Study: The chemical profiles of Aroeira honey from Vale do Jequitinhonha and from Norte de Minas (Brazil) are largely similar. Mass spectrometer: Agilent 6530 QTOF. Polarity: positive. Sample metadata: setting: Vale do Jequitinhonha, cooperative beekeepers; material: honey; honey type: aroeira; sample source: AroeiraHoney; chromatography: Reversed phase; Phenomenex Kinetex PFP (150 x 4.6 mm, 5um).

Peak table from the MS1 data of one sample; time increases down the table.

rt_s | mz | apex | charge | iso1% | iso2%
163 | 363.602 | 1.1e3 | - | - | -
164 | 198.969 | 5.3e3 | - | - | -
164 | 433.020 | 4.0e3 | - | - | -
164 | 295.012 | 3.2e3 | - | - | -
164 | 331.061 | 3.1e3 | - | - | -
164 | 243.016 | 2.1e3 | - | - | -
164 | 759.164 | 2.0e3 | - | - | -
164 | 123.045 | 1.8e3 | - | - | -
164 | 156.019 | 1.6e3 | - | - | -
164 | 154.086 | 1.3e3 | - | - | -
164 | 277.050 | 2.8e3 | - | - | -
164 | 275.068 | 2.5e3 | - | - | -
164 | 271.042 | 1.5e3 | - | - | -
164 | 761.160 | 1.2e3 | - | - | -
165 | 349.072 | 5.3e3 | - | - | -
165 | 126.948 | 4.8e3 | - | - | -
165 | 146.023 | 3.8e3 | - | - | -
165 | 185.034 | 3.0e3 | - | - | -
165 | 167.021 | 2.9e3 | - | - | -
165 | 495.019 | 1.7e3 | - | - | -
165 | 107.049 | 1.6e3 | - | - | -
165 | 217.982 | 1.2e3 | - | - | -
165 | 234.990 | 4.6e3 | - | - | -
165 | 152.986 | 3.3e3 | - | - | -
165 | 140.962 | 1.9e3 | - | - | -
165 | 283.039 | 1.5e3 | - | - | -
165 | 187.972 | 1.4e3 | - | - | -
165 | 151.038 | 1.3e3 | - | - | -
165 | 439.058 | 1.1e3 | - | - | -
165 | 236.989 | 1.1e3 | - | - | -
166 | 219.018 | 3.9e3 | - | - | -
166 | 124.991 | 2.9e3 | - | - | -
166 | 114.997 | 1.7e3 | - | - | -
166 | 131.018 | 1.6e3 | - | - | -
166 | 174.043 | 1.4e3 | - | - | -
166 | 259.082 | 1.4e3 | - | - | -
166 | 127.069 | 1.1e3 | - | - | -
166 | 182.996 | 4.7e3 | - | - | -
166 | 309.049 | 2.1e3 | - | - | -
166 | 211.019 | 1.7e3 | - | - | -
166 | 159.025 | 1.6e3 | - | - | -
166 | 128.951 | 1.4e3 | - | - | -
166 | 172.096 | 1.4e3 | - | - | -
166 | 202.107 | 1.3e3 | - | - | -
166 | 231.017 | 1.1e3 | - | - | -
167 | 188.969 | 1.8e3 | - | - | -
167 | 175.020 | 1.7e3 | - | - | -
167 | 168.958 | 1.6e3 | - | - | -
167 | 182.536 | 1.5e3 | - | - | -
167 | 310.140 | 1.5e3 | - | - | -
167 | 155.950 | 1.2e3 | - | - | -
167 | 599.109 | 1.2e3 | - | - | -
167 | 152.023 | 1.9e3 | - | - | -
167 | 205.030 | 1.8e3 | - | - | -
167 | 200.089 | 1.5e3 | - | - | -
167 | 156.958 | 1.4e3 | - | - | -
167 | 608.192 | 1.2e3 | - | - | -
168 | 230.103 | 3.0e3 | - | - | -
168 | 140.986 | 2.7e3 | - | - | -
168 | 422.165 | 2.4e3 | - | - | -
168 | 183.050 | 2.2e3 | - | - | -
168 | 201.045 | 2.0e3 | - | - | -
168 | 136.990 | 1.1e3 | - | - | -
168 | 577.152 | 1.1e3 | - | - | -
168 | 273.026 | 1.1e3 | - | - | -
168 | 292.139 | 5.2e3 | - | - | -
168 | 167.023 | 3.2e3 | - | - | -
168 | 161.028 | 2.9e3 | - | - | -
168 | 249.030 | 2.5e3 | - | - | -
168 | 176.033 | 1.7e3 | - | - | -
168 | 215.550 | 1.2e3 | - | - | -
168 | 217.029 | 1.2e3 | - | - | -
169 | 170.033 | 2.7e3 | - | - | -
169 | 295.060 | 2.1e3 | - | - | -
169 | 325.022 | 1.9e3 | - | - | -
169 | 289.050 | 1.7e3 | - | - | -
169 | 110.011 | 1.5e3 | - | - | -
169 | 282.072 | 1.5e3 | - | - | -
169 | 332.965 | 1.5e3 | - | - | -
169 | 266.073 | 1.4e3 | - | - | -
169 | 441.179 | 1.3e3 | - | - | -
169 | 288.081 | 1.2e3 | - | - | -
169 | 139.040 | 3.9e3 | - | - | -
169 | 173.029 | 3.0e3 | - | - | -
169 | 265.004 | 3.0e3 | - | - | -
169 | 230.057 | 2.8e3 | - | - | -
169 | 309.051 | 2.7e3 | - | - | -
169 | 128.986 | 2.6e3 | - | - | -
169 | 286.093 | 2.2e3 | - | - | -
169 | 204.979 | 1.7e3 | - | - | -
169 | 316.995 | 1.6e3 | - | - | -
169 | 417.049 | 1.6e3 | - | - | -
169 | 378.175 | 1.3e3 | - | - | -
169 | 467.064 | 1.2e3 | - | - | -
169 | 129.073 | 1.1e3 | - | - | -
169 | 280.995 | 1.1e3 | - | - | -
169 | 374.163 | 1.1e3 | - | - | -
170 | 189.008 | 5.2e3 | - | - | -
170 | 145.010 | 3.5e3 | - | - | -
170 | 124.040 | 3.1e3 | - | - | -
170 | 191.540 | 2.7e3 | - | - | -
170 | 198.090 | 2.3e3 | - | - | -
170 | 415.102 | 2.3e3 | - | - | -
170 | 133.050 | 1.8e3 | - | - | -
170 | 377.102 | 1.6e3 | - | - | -
170 | 198.048 | 1.5e3 | - | - | -
170 | 271.037 | 1.4e3 | - | - | -
170 | 231.019 | 1.3e3 | - | - | -
170 | 415.056 | 1.3e3 | - | - | -
170 | 293.071 | 1.2e3 | - | - | -
170 | 279.076 | 1.1e3 | - | - | -
170 | 206.045 | 5.2e3 | - | - | -
170 | 187.018 | 4.2e3 | - | - | -
170 | 125.021 | 3.7e3 | - | - | -
170 | 307.061 | 3.0e3 | - | - | -
170 | 465.068 | 2.3e3 | - | - | -
170 | 144.022 | 1.5e3 | - | - | -
170 | 157.050 | 1.4e3 | - | - | -
170 | 197.040 | 1.3e3 | - | - | -
170 | 176.969 | 1.2e3 | - | - | -
171 | 169.008 | 3.9e3 | - | - | -
171 | 185.039 | 3.6e3 | - | - | -
171 | 397.092 | 2.2e3 | - | - | -
171 | 301.050 | 1.5e3 | - | - | -
171 | 445.090 | 1.3e3 | - | - | -
171 | 243.101 | 1.2e3 | - | - | -
171 | 319.063 | 1.1e3 | - | - | -
171 | 381.136 | 3.1e3 | - | - | -
171 | 110.070 | 2.3e3 | - | - | -
171 | 241.028 | 2.0e3 | - | - | -
171 | 241.070 | 1.6e3 | - | - | -
171 | 257.058 | 1.3e3 | - | - | -
171 | 302.085 | 1.3e3 | - | - | -
172 | 296.124 | 4.3e3 | - | - | -
172 | 390.138 | 2.6e3 | - | - | -
172 | 192.044 | 1.7e3 | - | - | -
172 | 207.030 | 1.3e3 | - | - | -
172 | 156.023 | 1.2e3 | - | - | -
172 | 597.109 | 2.6e3 | - | - | -
172 | 295.013 | 2.4e3 | - | - | -
172 | 396.144 | 1.4e3 | - | - | -
172 | 140.022 | 1.1e3 | - | - | -
172 | 460.153 | 1.1e3 | - | - | -
173 | 541.173 | 5.6e3 | 1 | 24 | -
173 | 437.125 | 2.0e3 | - | - | -
173 | 137.017 | 1.7e3 | - | - | -
173 | 265.050 | 1.6e3 | - | - | -
173 | 204.088 | 1.6e3 | - | - | -
173 | 369.071 | 1.2e3 | - | - | -
173 | 158.081 | 2.7e3 | - | - | -
173 | 122.097 | 2.5e3 | - | - | -
173 | 205.065 | 2.0e3 | - | - | -
173 | 332.968 | 1.6e3 | - | - | -
173 | 175.018 | 1.3e3 | - | - | -
173 | 112.992 | 1.2e3 | - | - | -
173 | 139.012 | 1.2e3 | - | - | -
173 | 303.117 | 1.1e3 | - | - | -
174 | 120.055 | 2.4e3 | - | - | -
174 | 126.970 | 1.6e3 | - | - | -
174 | 129.015 | 1.6e3 | - | - | -
174 | 297.241 | 1.3e3 | - | - | -
174 | 160.097 | 1.3e3 | - | - | -
174 | 212.055 | 1.1e3 | - | - | -
175 | 333.079 | 2.1e3 | - | - | -
175 | 923.016 | 1.6e3 | - | - | -
175 | 305.136 | 1.4e3 | - | - | -
175 | 287.123 | 1.2e3 | - | - | -
175 | 103.039 | 1.1e3 | - | - | -
175 | 272.965 | 2.7e3 | - | - | -
175 | 252.956 | 2.1e3 | - | - | -
175 | 249.036 | 1.7e3 | - | - | -
175 | 279.158 | 1.5e3 | - | - | -
175 | 149.059 | 1.3e3 | - | - | -
175 | 332.141 | 1.1e3 | - | - | -
175 | 313.102 | 1.1e3 | - | - | -
176 | 451.030 | 3.2e3 | - | - | -
176 | 497.057 | 2.5e3 | - | - | -
176 | 205.061 | 1.9e3 | - | - | -
176 | 316.994 | 1.9e3 | - | - | -
176 | 143.082 | 1.4e3 | - | - | -
176 | 427.076 | 1.2e3 | - | - | -
176 | 437.056 | 3.1e3 | - | - | -
176 | 244.118 | 2.8e3 | - | - | -
176 | 232.125 | 2.7e3 | - | - | -
176 | 259.080 | 2.6e3 | - | - | -
176 | 579.100 | 1.3e3 | - | - | -
176 | 243.017 | 1.3e3 | - | - | -
176 | 215.013 | 1.2e3 | - | - | -
176 | 236.993 | 1.2e3 | - | - | -
177 | 322.150 | 2.1e3 | - | - | -
177 | 180.066 | 1.8e3 | - | - | -
177 | 249.040 | 1.7e3 | - | - | -
177 | 136.076 | 1.7e3 | - | - | -
177 | 142.087 | 1.7e3 | - | - | -
177 | 301.048 | 1.5e3 | - | - | -
177 | 271.040 | 1.2e3 | - | - | -
177 | 303.072 | 1.1e3 | - | - | -
177 | 361.069 | 1.1e3 | - | - | -
177 | 111.008 | 1.1e3 | - | - | -
177 | 114.948 | 3.8e3 | - | - | -
177 | 200.092 | 3.3e3 | - | - | -
177 | 126.055 | 2.5e3 | - | - | -
177 | 399.082 | 1.5e3 | - | - | -
177 | 350.114 | 1.4e3 | - | - | -
177 | 393.297 | 1.3e3 | - | - | -
177 | 136.934 | 1.2e3 | - | - | -
177 | 335.137 | 1.2e3 | - | - | -
178 | 273.060 | 1.6e3 | - | - | -
178 | 301.016 | 1.4e3 | - | - | -
178 | 171.113 | 1.4e3 | - | - | -
178 | 346.149 | 1.3e3 | - | - | -
178 | 174.991 | 1.3e3 | - | - | -
178 | 451.141 | 1.1e3 | - | - | -
178 | 259.083 | 2.5e3 | - | - | -
178 | 290.093 | 2.0e3 | - | - | -
178 | 288.108 | 1.3e3 | - | - | -
178 | 303.121 | 1.1e3 | - | - | -
179 | 126.092 | 5.2e3 | - | - | -
179 | 173.033 | 1.6e3 | - | - | -
179 | 231.018 | 1.3e3 | - | - | -
179 | 183.026 | 1.1e3 | - | - | -
179 | 279.040 | 2.9e3 | - | - | -
179 | 247.080 | 2.7e3 | - | - | -
179 | 437.126 | 1.4e3 | - | - | -
180 | 217.119 | 3.1e3 | - | - | -
180 | 150.076 | 2.0e3 | - | - | -
180 | 453.029 | 1.7e3 | - | - | -
180 | 277.087 | 1.6e3 | - | - | -
180 | 233.032 | 1.6e3 | - | - | -
180 | 351.068 | 1.2e3 | - | - | -
180 | 130.050 | 2.6e3 | - | - | -
180 | 173.029 | 1.6e3 | - | - | -
180 | 418.132 | 1.1e3 | - | - | -
180 | 174.041 | 1.1e3 | - | - | -
181 | 290.161 | 1.6e3 | - | - | -
181 | 333.114 | 1.5e3 | - | - | -
181 | 460.203 | 1.5e3 | - | - | -
181 | 109.943 | 1.3e3 | - | - | -
181 | 213.084 | 1.6e3 | - | - | -
181 | 212.925 | 1.2e3 | - | - | -
181 | 204.084 | 1.1e3 | - | - | -
182 | 106.066 | 5.4e3 | - | - | -
182 | 112.079 | 2.2e3 | - | - | -
182 | 122.097 | 2.2e3 | - | - | -
182 | 254.995 | 2.1e3 | - | - | -
182 | 302.085 | 1.7e3 | - | - | -
182 | 167.028 | 1.4e3 | - | - | -
182 | 239.017 | 1.2e3 | - | - | -
182 | 178.098 | 1.1e3 | - | - | -
182 | 109.101 | 1.1e3 | - | - | -
182 | 241.944 | 1.9e3 | - | - | -
182 | 121.028 | 1.9e3 | - | - | -
182 | 118.919 | 1.1e3 | - | - | -
183 | 172.097 | 5.3e3 | - | - | -
183 | 302.143 | 2.9e3 | - | - | -
183 | 291.043 | 1.5e3 | - | - | -
183 | 310.142 | 1.3e3 | - | - | -
183 | 174.992 | 1.1e3 | - | - | -
183 | 286.094 | 1.1e3 | - | - | -
184 | 261.096 | 3.8e3 | - | - | -
184 | 124.039 | 3.7e3 | - | - | -
184 | 144.066 | 3.3e3 | - | - | -
184 | 146.085 | 2.9e3 | - | - | -
184 | 377.106 | 1.4e3 | - | - | -
184 | 271.083 | 1.3e3 | - | - | -
184 | 110.013 | 1.1e3 | - | - | -
184 | 394.171 | 2.8e3 | - | - | -
184 | 316.994 | 2.6e3 | - | - | -
184 | 370.114 | 1.5e3 | - | - | -
184 | 376.161 | 1.5e3 | - | - | -
184 | 332.966 | 1.3e3 | - | - | -
184 | 416.155 | 1.3e3 | - | - | -
184 | 114.056 | 1.2e3 | - | - | -
184 | 332.133 | 1.2e3 | - | - | -
185 | 393.100 | 2.9e3 | - | - | -
185 | 146.081 | 2.3e3 | - | - | -
185 | 205.061 | 1.4e3 | - | - | -
185 | 407.117 | 4.4e3 | 1 | 23 | -
185 | 322.152 | 1.8e3 | - | - | -
185 | 244.942 | 1.7e3 | - | - | -
185 | 142.087 | 1.5e3 | - | - | -
186 | 109.052 | 1.5e3 | - | - | -
186 | 174.113 | 1.5e3 | - | - | -
186 | 298.116 | 1.7e3 | - | - | -
186 | 156.102 | 1.4e3 | - | - | -
186 | 189.016 | 1.3e3 | - | - | -
186 | 187.059 | 1.1e3 | - | - | -
186 | 152.058 | 1.1e3 | - | - | -
187 | 125.071 | 2.9e3 | - | - | -
187 | 144.981 | 1.8e3 | - | - | -
187 | 160.097 | 1.6e3 | - | - | -
188 | 161.066 | 3.8e3 | - | - | -
188 | 198.113 | 2.7e3 | - | - | -
188 | 242.063 | 2.3e3 | - | - | -
188 | 252.957 | 1.6e3 | - | - | -
188 | 113.022 | 1.2e3 | - | - | -
188 | 130.992 | 1.9e3 | - | - | -
188 | 114.092 | 1.7e3 | - | - | -
189 | 265.024 | 4.6e3 | - | - | -
189 | 331.100 | 1.3e3 | - | - | -
189 | 290.095 | 1.3e3 | - | - | -
189 | 167.021 | 1.2e3 | - | - | -
189 | 170.082 | 1.4e3 | - | - | -
189 | 160.099 | 1.2e3 | - | - | -
189 | 235.138 | 1.1e3 | - | - | -
190 | 249.044 | 1.5e3 | - | - | -
190 | 128.107 | 1.2e3 | - | - | -
191 | 124.040 | 4.5e3 | - | - | -
191 | 118.918 | 2.0e3 | - | - | -
191 | 200.044 | 2.2e3 | - | - | -
191 | 303.124 | 1.6e3 | - | - | -
191 | 286.090 | 1.4e3 | - | - | -
192 | 246.134 | 2.2e3 | - | - | -
192 | 305.127 | 1.5e3 | - | - | -
192 | 152.071 | 4.3e3 | - | - | -
192 | 110.071 | 1.7e3 | - | - | -
193 | 162.075 | 1.1e3 | - | - | -
193 | 298.104 | 1.2e3 | - | - | -
194 | 185.042 | 1.7e3 | - | - | -
194 | 272.069 | 1.3e3 | - | - | -
194 | 152.983 | 2.1e3 | - | - | -
194 | 273.105 | 1.3e3 | - | - | -
195 | 143.022 | 1.4e3 | - | - | -
195 | 196.953 | 1.1e3 | - | - | -
195 | 271.083 | 1.1e3 | - | - | -
196 | 182.999 | 1.3e3 | - | - | -
197 | 232.128 | 2.3e3 | - | - | -
197 | 112.956 | 1.6e3 | - | - | -
198 | 294.108 | 1.2e3 | - | - | -
198 | 160.075 | 1.1e3 | - | - | -
199 | 261.095 | 5.2e3 | - | - | -
199 | 109.944 | 2.0e3 | - | - | -
199 | 122.097 | 3.0e3 | - | - | -
199 | 142.086 | 1.8e3 | - | - | -
199 | 107.070 | 1.5e3 | - | - | -
199 | 441.299 | 1.1e3 | - | - | -
200 | 259.080 | 3.4e3 | - | - | -
200 | 172.097 | 2.8e3 | - | - | -
200 | 121.029 | 2.3e3 | - | - | -
200 | 464.375 | 1.9e3 | - | - | -
200 | 316.996 | 1.8e3 | - | - | -
200 | 159.026 | 1.1e3 | - | - | -
200 | 256.153 | 1.6e3 | - | - | -
200 | 130.995 | 1.3e3 | - | - | -
200 | 116.930 | 1.2e3 | - | - | -
200 | 255.269 | 1.1e3 | - | - | -
201 | 180.976 | 1.9e3 | - | - | -
201 | 125.022 | 1.3e3 | - | - | -
201 | 271.264 | 1.1e3 | - | - | -
201 | 205.069 | 1.1e3 | - | - | -
202 | 237.152 | 5.4e3 | - | - | -
202 | 200.128 | 3.8e3 | - | - | -
202 | 128.952 | 3.2e3 | - | - | -
202 | 424.182 | 2.9e3 | - | - | -
202 | 140.108 | 2.1e3 | - | - | -
202 | 144.067 | 2.0e3 | - | - | -
202 | 186.113 | 1.9e3 | - | - | -
202 | 380.193 | 1.6e3 | - | - | -
202 | 273.108 | 1.4e3 | - | - | -
202 | 363.090 | 5.4e3 | 1 | 17 | -
202 | 256.082 | 5.3e3 | 1 | 18 | -
202 | 274.091 | 4.7e3 | - | - | -
202 | 393.137 | 3.6e3 | - | - | -
202 | 333.117 | 3.0e3 | - | - | -
202 | 276.092 | 3.0e3 | 1 | 26 | -
202 | 274.134 | 3.0e3 | - | - | -
202 | 312.114 | 3.0e3 | - | - | -
202 | 144.065 | 2.3e3 | - | - | -
202 | 437.128 | 2.1e3 | - | - | -
202 | 228.077 | 1.9e3 | - | - | -
202 | 317.116 | 1.8e3 | - | - | -
202 | 360.163 | 1.7e3 | - | - | -
202 | 122.967 | 1.6e3 | - | - | -
202 | 160.133 | 1.5e3 | - | - | -
202 | 123.045 | 1.5e3 | - | - | -
202 | 282.120 | 1.2e3 | - | - | -
202 | 126.055 | 1.2e3 | - | - | -
202 | 288.145 | 1.1e3 | - | - | -
202 | 182.117 | 1.1e3 | - | - | -
203 | 274.094 | 5.5e3 | - | - | -
203 | 399.141 | 5.3e3 | - | - | -
203 | 290.160 | 4.2e3 | - | - | -
203 | 158.118 | 3.0e3 | - | - | -
203 | 331.100 | 2.4e3 | - | - | -
203 | 398.155 | 2.2e3 | - | - | -
203 | 182.083 | 2.2e3 | - | - | -
203 | 344.134 | 1.9e3 | - | - | -
203 | 303.104 | 1.9e3 | - | - | -
203 | 405.134 | 1.8e3 | - | - | -
203 | 114.057 | 1.8e3 | - | - | -
203 | 162.075 | 1.6e3 | - | - | -
203 | 510.115 | 1.4e3 | - | - | -
203 | 140.959 | 1.3e3 | - | - | -
203 | 158.060 | 1.3e3 | - | - | -
203 | 342.154 | 1.3e3 | - | - | -
203 | 332.132 | 1.2e3 | - | - | -
203 | 214.108 | 1.1e3 | - | - | -
203 | 274.163 | 1.1e3 | - | - | -
203 | 361.110 | 2.2e3 | - | - | -
203 | 231.085 | 1.9e3 | - | - | -
